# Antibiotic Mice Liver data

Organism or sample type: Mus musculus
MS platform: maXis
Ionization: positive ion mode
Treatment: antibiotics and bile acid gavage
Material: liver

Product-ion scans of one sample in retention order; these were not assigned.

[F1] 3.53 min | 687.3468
{84.0828, 18}  {129.1027, 26}  {183.1462, 12}  {213.0903, 12}  {227.0643, 11}  {255.1429, 38}
{272.1713, 18}  {303.0985, 26}  {385.2493, 14}  {687.3400, 100}

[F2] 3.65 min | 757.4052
{284.1586, 32}  {342.2018, 11}  {375.1890, 15}  {376.1885, 10}  {383.2280, 100}  {384.2276, 21}
{496.3124, 80}  {497.3170, 10}  {625.3513, 30}  {644.3560, 11}

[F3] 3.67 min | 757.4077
{185.0921, 14}  {243.1327, 9}  {244.0929, 9}  {256.1656, 16}  {262.1013, 8}  {284.1605, 100}
{285.1642, 11}  {383.2276, 59}  {384.2294, 14}  {496.3161, 13}

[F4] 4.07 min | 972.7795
{185.0955, 9}  {186.0847, 9}  {374.1658, 100}  {375.1777, 14}  {386.2074, 12}  {608.3148, 14}
{608.8221, 9}  {622.0247, 14}  {673.2984, 22}  {674.3066, 14}

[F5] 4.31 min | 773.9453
{126.0209, 3}  {337.2530, 3}  {462.2664, 22}  {463.2682, 6}  {480.2770, 100}  {481.2809, 31}
{482.2774, 10}  {498.2870, 26}  {499.2891, 8}  {516.2974, 9}

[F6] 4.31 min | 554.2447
{126.0206, 13}  {148.0025, 6}  {337.2479, 7}  {355.2597, 7}  {462.2646, 7}  {518.2244, 13}
{536.2380, 49}  {537.2351, 11}  {538.2452, 9}  {554.2467, 100}

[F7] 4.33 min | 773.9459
{126.0223, 5}  {337.2514, 2}  {462.2660, 23}  {463.2693, 7}  {480.2768, 100}  {481.2807, 29}
{482.2798, 8}  {498.2876, 26}  {499.2913, 6}  {516.2985, 9}

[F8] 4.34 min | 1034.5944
{462.2662, 21}  {463.2697, 7}  {480.2763, 100}  {481.2800, 31}  {482.2785, 10}  {498.2859, 25}
{499.2890, 9}  {516.2998, 8}  {1031.5879, 7}  {1032.5962, 5}

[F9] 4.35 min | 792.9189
{126.0225, 9}  {462.2155, 8}  {462.2676, 37}  {463.2699, 6}  {480.2765, 100}  {481.2791, 30}
{482.2819, 8}  {498.2846, 21}  {516.2891, 8}  {538.2694, 15}

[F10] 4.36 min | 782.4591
{204.0818, 10}  {260.1004, 8}  {462.2566, 22}  {480.2775, 100}  {481.2783, 40}  {498.2836, 35}
{499.2895, 17}  {516.3008, 41}  {538.2778, 19}  {539.2725, 11}

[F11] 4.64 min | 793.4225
{462.2694, 100}  {463.2643, 24}  {480.2761, 48}  {481.2847, 17}  {482.2810, 18}  {498.2871, 28}
{499.2890, 29}  {516.3015, 30}  {517.3038, 15}  {538.2750, 17}

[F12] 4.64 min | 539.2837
{148.0037, 100}  {150.0000, 21}  {227.1447, 18}  {319.2407, 20}  {395.2569, 25}  {413.2610, 38}
{465.2726, 17}  {484.2573, 18}  {502.2581, 36}  {520.2739, 15}

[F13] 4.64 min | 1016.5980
{462.2679, 44}  {463.2733, 16}  {480.2755, 41}  {481.2788, 15}  {498.2886, 85}  {499.2906, 28}
{500.2881, 13}  {516.2990, 100}  {517.3068, 25}  {1016.5966, 17}

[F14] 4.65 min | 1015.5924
{337.2466, 10}  {462.2626, 100}  {463.2784, 25}  {464.2733, 15}  {480.2706, 69}  {481.2808, 17}
{498.2861, 49}  {499.2892, 23}  {516.2925, 37}  {517.2955, 12}

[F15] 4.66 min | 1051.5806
{462.2670, 53}  {480.2777, 43}  {498.2879, 56}  {516.3007, 81}  {533.3245, 69}  {534.3330, 30}
{1031.5953, 100}  {1032.5947, 82}  {1033.5916, 26}  {1034.5959, 20}

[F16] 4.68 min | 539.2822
{148.0043, 100}  {150.0080, 11}  {199.1425, 11}  {338.2512, 10}  {395.2574, 23}  {413.2693, 18}
{414.2654, 12}  {484.2487, 35}  {502.2542, 11}  {518.2183, 9}

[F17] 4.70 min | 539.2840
{148.0043, 100}  {209.1376, 9}  {337.2567, 13}  {359.2324, 10}  {395.2576, 19}  {413.2639, 28}
{484.2430, 38}  {485.2422, 13}  {502.2688, 26}  {520.2669, 22}

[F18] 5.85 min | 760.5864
{110.0688, 17}  {120.0792, 38}  {129.1029, 34}  {136.0750, 58}  {159.0861, 40}  {183.1512, 16}
{184.0723, 100}  {201.1208, 29}  {238.1178, 19}  {256.1299, 16}

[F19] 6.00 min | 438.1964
{107.0866, 10}  {119.0877, 10}  {136.0849, 10}  {147.0178, 10}  {209.1296, 12}  {261.0723, 10}
{283.1832, 10}  {303.1218, 34}  {407.1792, 9}  {438.2021, 100}

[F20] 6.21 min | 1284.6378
{188.0910, 3}  {580.3045, 5}  {628.3275, 11}  {646.3350, 8}  {647.3414, 4}  {662.3182, 3}
{664.3447, 100}  {665.3475, 32}  {666.3453, 8}  {688.3448, 3}

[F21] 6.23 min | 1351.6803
{184.0688, 10}  {494.3290, 10}  {495.3277, 11}  {664.3418, 73}  {665.3385, 36}  {666.3738, 9}
{686.3208, 17}  {688.3410, 100}  {689.3484, 33}  {732.3101, 14}

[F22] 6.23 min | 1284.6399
{361.2764, 7}  {494.3209, 18}  {580.2927, 11}  {628.3296, 13}  {646.3353, 11}  {647.3362, 7}
{664.3481, 100}  {665.3521, 25}  {666.3495, 6}  {688.3528, 6}

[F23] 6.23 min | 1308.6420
{188.0905, 11}  {494.3231, 18}  {604.3027, 10}  {652.3267, 19}  {670.3279, 17}  {686.3250, 21}
{687.3411, 8}  {688.3459, 100}  {689.3447, 36}  {690.3533, 9}

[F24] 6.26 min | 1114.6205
{104.1071, 5}  {184.0746, 6}  {361.2730, 17}  {362.2761, 4}  {385.2706, 12}  {386.2771, 4}
{494.3227, 100}  {495.3255, 21}  {546.2757, 5}  {570.2735, 6}

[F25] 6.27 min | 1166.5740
{269.2211, 3}  {304.0713, 3}  {361.2736, 100}  {362.2770, 28}  {363.2786, 3}  {385.2746, 3}
{546.2795, 43}  {547.2827, 11}  {548.2884, 3}  {688.3491, 2}

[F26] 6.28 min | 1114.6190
{184.0744, 8}  {337.2754, 6}  {361.2774, 13}  {385.2700, 11}  {386.2764, 6}  {494.3205, 100}
{495.3255, 31}  {496.3257, 8}  {546.2883, 5}  {570.2859, 9}

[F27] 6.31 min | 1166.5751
{184.0709, 19}  {361.2718, 100}  {362.2762, 34}  {385.2727, 9}  {526.2855, 17}  {546.2853, 50}
{547.2820, 12}  {548.2762, 31}  {549.2781, 15}  {643.2858, 15}

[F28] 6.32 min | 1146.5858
{361.2767, 5}  {385.2721, 100}  {386.2068, 4}  {386.2761, 27}  {522.2718, 5}  {524.2748, 10}
{526.2260, 4}  {526.2933, 53}  {527.2930, 22}  {528.2822, 4}

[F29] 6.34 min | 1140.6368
{184.0723, 63}  {185.0764, 3}  {520.3398, 100}  {521.3397, 32}  {522.2856, 2}  {522.3503, 5}
{570.2798, 4}

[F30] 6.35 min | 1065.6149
{184.0727, 79}  {185.0753, 5}  {520.3381, 100}  {521.3425, 26}  {522.3452, 5}  {542.3192, 5}
{543.3224, 3}  {544.3380, 30}  {545.3431, 9}  {1063.6730, 13}

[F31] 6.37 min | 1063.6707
{184.0728, 93}  {185.0766, 5}  {502.3259, 2}  {520.3394, 100}  {521.3422, 27}  {522.3458, 4}
{544.3388, 74}  {545.3436, 22}  {546.3474, 4}  {1063.6721, 43}

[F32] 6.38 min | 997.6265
{184.0732, 100}  {185.0757, 8}  {245.1301, 11}  {494.3235, 11}  {502.2850, 5}  {520.2568, 7}
{520.3406, 85}  {521.3397, 23}  {522.3381, 7}  {568.3368, 8}

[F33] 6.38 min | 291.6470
{86.0969, 17}  {91.0553, 16}  {124.9979, 57}  {131.0025, 16}  {162.9456, 27}  {184.0733, 100}
{198.9685, 22}  {201.0432, 14}  {216.9812, 28}  {228.9775, 16}

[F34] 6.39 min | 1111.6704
{184.0723, 100}  {185.0757, 7}  {544.3386, 82}  {545.3409, 28}  {546.3490, 4}  {568.3383, 83}
{569.3432, 25}  {570.3432, 5}  {590.3254, 4}  {1111.6766, 29}

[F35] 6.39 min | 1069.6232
{184.0728, 100}  {185.0777, 7}  {502.2931, 18}  {526.2950, 18}  {544.3387, 91}  {545.3417, 30}
{566.3242, 6}  {568.3394, 87}  {569.3426, 24}  {570.3428, 6}

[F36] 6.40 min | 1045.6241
{184.0725, 82}  {185.0735, 4}  {361.2738, 5}  {502.2920, 20}  {503.2915, 4}  {520.3394, 12}
{521.3424, 4}  {544.3394, 100}  {545.3415, 29}  {546.3490, 7}

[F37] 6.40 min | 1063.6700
{184.0728, 100}  {502.2944, 7}  {520.3389, 41}  {521.3398, 7}  {526.3115, 4}  {544.3403, 38}
{545.3427, 9}  {566.3337, 8}  {568.3381, 16}  {1063.6594, 8}

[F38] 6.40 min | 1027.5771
{184.0720, 6}  {361.2717, 18}  {385.2725, 25}  {484.2817, 12}  {502.2950, 70}  {503.2918, 22}
{508.2825, 17}  {524.2758, 9}  {526.2932, 100}  {527.2996, 30}

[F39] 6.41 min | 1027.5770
{136.0745, 14}  {361.2784, 29}  {385.2714, 19}  {484.2847, 18}  {502.2889, 63}  {503.2977, 15}
{508.2692, 14}  {524.2784, 21}  {526.2888, 100}  {527.2946, 42}

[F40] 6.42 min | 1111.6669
{104.1059, 41}  {184.0714, 43}  {520.3359, 24}  {521.3410, 19}  {542.3168, 48}  {544.3331, 41}
{545.3441, 22}  {568.3375, 100}  {590.3244, 49}  {1111.6725, 16}

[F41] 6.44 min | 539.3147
{104.1061, 100}  {105.1102, 4}  {146.9827, 6}  {184.0724, 50}  {240.0937, 5}  {473.2023, 7}
{483.2487, 83}  {484.2521, 7}  {502.3255, 10}  {503.3263, 7}

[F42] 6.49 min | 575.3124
{104.1053, 12}  {155.0108, 29}  {184.0789, 6}  {239.2392, 6}  {313.2740, 100}  {314.2748, 16}
{317.0620, 7}  {335.0731, 9}  {393.2427, 5}  {544.3376, 5}

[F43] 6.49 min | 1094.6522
{104.1055, 7}  {136.0778, 5}  {520.3394, 100}  {521.3372, 21}  {522.3369, 5}  {542.3309, 6}
{543.3342, 5}  {544.2809, 6}  {544.3524, 19}  {568.3429, 9}

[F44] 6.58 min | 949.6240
{184.0725, 100}  {185.0762, 5}  {454.2921, 2}  {478.3295, 4}  {496.2479, 3}  {496.3397, 95}
{497.3441, 24}  {498.3508, 4}

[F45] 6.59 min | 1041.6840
{184.0738, 100}  {185.0701, 4}  {496.3385, 54}  {497.3423, 12}  {518.3199, 5}  {544.3385, 6}
{546.3545, 39}  {547.3580, 13}  {548.3653, 5}  {1041.6869, 16}

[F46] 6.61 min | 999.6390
{105.1097, 10}  {120.0836, 9}  {184.0728, 100}  {436.2822, 10}  {496.3467, 16}  {544.3420, 9}
{546.3510, 68}  {547.3491, 20}  {570.3588, 13}  {571.3646, 10}

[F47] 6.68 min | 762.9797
{104.1066, 100}  {105.1129, 9}  {184.0732, 57}  {185.0713, 4}  {478.3216, 7}  {479.3294, 3}
{496.3407, 8}  {518.3183, 10}  {760.5888, 14}  {762.9882, 11}

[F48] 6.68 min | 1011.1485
{104.1077, 23}  {184.0732, 8}  {496.3353, 34}  {497.3402, 9}  {498.3475, 7}  {518.3214, 100}
{518.3925, 5}  {519.3185, 23}  {520.3300, 15}  {1011.1413, 18}

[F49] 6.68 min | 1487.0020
{496.3377, 22}  {497.3504, 5}  {991.6688, 100}  {992.5697, 5}  {992.6768, 47}  {993.6873, 14}
{994.6839, 4}  {1487.0079, 9}

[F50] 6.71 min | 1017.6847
{104.1074, 15}  {184.0730, 69}  {496.3394, 100}  {497.3424, 30}  {518.3188, 27}  {519.3303, 11}
{520.3365, 12}  {522.3550, 69}  {523.3592, 23}  {1017.6873, 27}

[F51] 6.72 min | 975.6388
{104.1063, 10}  {184.0708, 18}  {478.3246, 4}  {496.3374, 100}  {497.3387, 22}  {498.3425, 4}

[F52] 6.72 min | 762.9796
{104.1058, 3}  {105.1136, 3}  {184.0731, 100}  {185.0742, 17}  {300.1515, 3}  {496.3369, 7}
{497.3321, 5}  {518.3172, 13}  {544.3256, 3}  {760.5797, 17}

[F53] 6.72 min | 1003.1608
{184.0735, 10}  {339.2881, 2}  {480.3172, 7}  {496.3355, 7}  {518.3182, 4}  {520.3434, 2}
{522.3533, 100}  {523.3596, 28}  {524.3632, 5}

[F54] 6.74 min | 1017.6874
{104.1077, 18}  {184.0729, 100}  {185.0782, 5}  {478.3334, 4}  {496.3416, 86}  {497.3457, 17}
{498.3587, 4}  {522.3595, 78}  {523.3574, 24}  {544.3373, 5}

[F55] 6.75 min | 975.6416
{104.1094, 10}  {120.0805, 3}  {184.0743, 28}  {185.0806, 3}  {201.1339, 3}  {496.3406, 100}
{497.3449, 30}  {522.3533, 4}  {544.3398, 4}  {654.2642, 2}

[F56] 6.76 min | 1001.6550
{115.0479, 6}  {184.0717, 95}  {185.0795, 10}  {480.3002, 14}  {520.3415, 14}  {522.3578, 100}
{523.3585, 30}  {524.2690, 6}  {570.3313, 10}  {593.3277, 6}

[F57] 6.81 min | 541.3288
{104.1056, 88}  {184.0735, 45}  {339.2875, 7}  {450.2110, 4}  {475.2153, 5}  {485.2617, 100}
{486.2639, 6}  {501.2250, 5}  {504.2802, 5}  {504.3482, 24}

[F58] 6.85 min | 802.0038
{104.1063, 100}  {105.1111, 8}  {120.0794, 7}  {184.0733, 13}  {485.2750, 8}  {504.3545, 5}
{522.3569, 16}  {544.3437, 46}  {545.3492, 5}  {546.3463, 6}

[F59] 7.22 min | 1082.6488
{341.2731, 3}  {341.3058, 35}  {342.3085, 7}  {421.2727, 3}  {464.2701, 4}  {464.3088, 13}
{465.3178, 5}  {482.3218, 100}  {483.3216, 22}  {484.3244, 4}

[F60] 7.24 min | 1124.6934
{104.1073, 3}  {184.0728, 55}  {341.3018, 7}  {421.2747, 4}  {508.3018, 6}  {524.2849, 5}
{524.3724, 100}  {525.3749, 28}  {526.3152, 12}  {546.3572, 4}
